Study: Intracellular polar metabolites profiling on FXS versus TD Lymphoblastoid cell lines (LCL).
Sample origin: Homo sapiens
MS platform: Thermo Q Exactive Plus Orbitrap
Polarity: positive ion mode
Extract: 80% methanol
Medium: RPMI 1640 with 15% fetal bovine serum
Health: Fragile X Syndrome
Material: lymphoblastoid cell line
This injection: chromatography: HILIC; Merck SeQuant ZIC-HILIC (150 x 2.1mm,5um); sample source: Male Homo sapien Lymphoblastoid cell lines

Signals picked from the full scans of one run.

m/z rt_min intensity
74.097 5.92 3.6e6
118.123 5.92 6.2e5
139.050 5.97 6.6e5
74.097 6.00 3.5e6
144.982 6.14 5.9e6
130.159 6.14 4.7e6
88.076 6.14 3.2e6
171.113 6.14 1.9e6
100.112 6.14 1.4e6
156.991 6.14 1.0e6
132.102 6.14 7.3e5
168.069 6.14 5.6e5
158.986 6.14 4.5e5
74.097 6.19 4.0e6
128.954 6.21 5.4e5
104.071 6.29 1.6e6
131.118 6.39 6.7e5
166.072 6.39 6.4e5
83.061 6.39 6.4e5
104.107 6.41 1.7e7
86.097 6.41 6.1e6
90.092 6.41 1.1e6
72.081 6.41 1.1e6
118.123 6.41 7.2e5
83.061 6.48 6.7e5
90.092 6.53 1.6e6
124.040 6.53 1.0e6
70.066 6.58 2.2e6
100.112 6.58 8.7e5
74.097 6.60 3.1e6
116.063 6.60 7.0e5
116.085 6.60 6.6e5
116.077 6.60 5.6e5
113.108 6.63 4.5e5
116.071 6.65 4.0e8
117.074 6.65 2.3e7
74.097 6.65 4.7e6
102.092 6.65 1.3e6
240.180 6.65 1.2e6
160.034 6.65 8.6e5
156.042 6.65 6.8e5
72.081 6.65 6.6e5
327.158 6.65 6.5e5
368.166 6.65 5.2e5
73.077 6.65 5.2e5
157.097 6.67 2.5e6
71.069 6.67 7.1e5
116.067 6.70 3.2e6
116.074 6.70 2.4e6
234.077 6.70 2.4e6
116.076 6.70 1.6e6
250.051 6.70 1.3e6
124.039 6.70 1.2e6
116.057 6.70 8.2e5
116.083 6.70 8.1e5
83.061 6.70 6.9e5
116.080 6.70 6.4e5
116.111 6.70 5.1e5
90.092 6.72 1.8e7
117.068 6.72 1.4e6
116.054 6.72 4.7e5
116.087 6.72 4.5e5
90.092 6.77 3.0e7
130.159 6.77 4.3e6
182.081 6.77 2.1e6
72.081 6.77 1.4e6
170.092 6.82 8.4e5
122.081 6.84 6.1e5
102.092 6.87 8.5e5
128.071 6.89 1.6e6
164.067 6.89 6.0e5
144.982 6.94 3.7e6
146.980 6.94 1.6e6
122.081 6.99 3.6e6
123.040 6.99 6.3e5
162.112 7.06 7.5e7
104.107 7.06 9.0e6
74.097 7.06 3.2e6
83.061 7.06 7.3e5
128.954 7.06 4.9e5
160.133 7.08 1.3e6
146.118 7.11 1.4e7
88.076 7.11 2.2e6
147.121 7.11 1.0e6
144.102 7.13 1.2e6
131.118 7.15 6.5e5
175.108 7.18 4.9e5
166.053 7.25 4.5e5
104.107 7.28 1.1e7
86.097 7.28 3.7e6
118.086 7.28 1.4e6
123.055 7.30 1.4e6
74.097 7.35 3.0e6
247.057 7.35 7.5e5
205.068 7.37 4.4e5
212.095 7.40 2.0e7
118.086 7.49 6.4e5
74.097 7.54 2.3e6
104.107 7.56 4.3e6
713.066 7.59 1.1e6
